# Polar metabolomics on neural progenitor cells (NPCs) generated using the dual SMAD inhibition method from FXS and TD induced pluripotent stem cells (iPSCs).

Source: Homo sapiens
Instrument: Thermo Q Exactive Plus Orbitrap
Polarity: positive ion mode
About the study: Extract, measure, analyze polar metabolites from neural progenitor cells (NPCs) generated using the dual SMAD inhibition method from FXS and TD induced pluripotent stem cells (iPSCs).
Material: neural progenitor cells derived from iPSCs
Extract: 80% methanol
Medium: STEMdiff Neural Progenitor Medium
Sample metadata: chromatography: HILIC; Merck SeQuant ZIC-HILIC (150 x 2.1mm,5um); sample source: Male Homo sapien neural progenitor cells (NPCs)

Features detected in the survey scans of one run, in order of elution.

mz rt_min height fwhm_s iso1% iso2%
173.128 5.31 3.5e5 14 - -
193.064 5.31 1.6e5 18 - -
370.233 5.31 1.5e5 13 - -
87.094 5.31 1.0e5 11 - -
176.092 5.31 8.5e4 31 - -
112.112 5.31 7.4e4 47 - -
132.121 5.31 7.0e4 10 - -
97.992 5.31 6.7e4 30 - -
121.076 5.31 6.5e4 62 - -
533.442 5.31 6.0e4 20 - -
106.053 5.31 4.9e4 7 - -
149.023 5.34 4.5e5 14 - -
290.085 5.34 1.8e5 4 - -
208.100 5.34 1.2e5 13 - -
253.129 5.34 1.1e5 14 - -
116.107 5.34 1.1e5 58 - -
236.149 5.34 6.0e4 27 - -
127.123 5.34 5.0e4 16 - -
241.079 5.36 7.1e5 7 - -
124.087 5.36 5.9e5 162 - -
168.077 5.36 2.5e5 14 - -
129.139 5.36 2.5e5 24 - -
110.060 5.36 1.1e5 171 - -
223.154 5.36 9.5e4 21 - -
544.456 5.36 8.8e4 60 - -
514.249 5.36 8.7e4 20 - -
148.097 5.36 7.4e4 51 - -
302.114 5.38 4.5e5 7 - -
158.081 5.38 3.3e5 13 - -
145.097 5.38 2.3e5 184 - -
479.178 5.38 1.9e5 7 - -
264.155 5.38 1.6e5 7 - -
202.071 5.41 3.8e5 8 - -
268.103 5.41 2.8e5 11 - -
157.079 5.41 1.1e5 20 - -
184.060 5.43 4.9e5 13 - -
99.090 5.43 4.8e5 4 - -
113.107 5.43 4.6e5 104 - -
172.133 5.43 2.1e5 185 - -
976.385 5.45 6.9e5 25 63 -
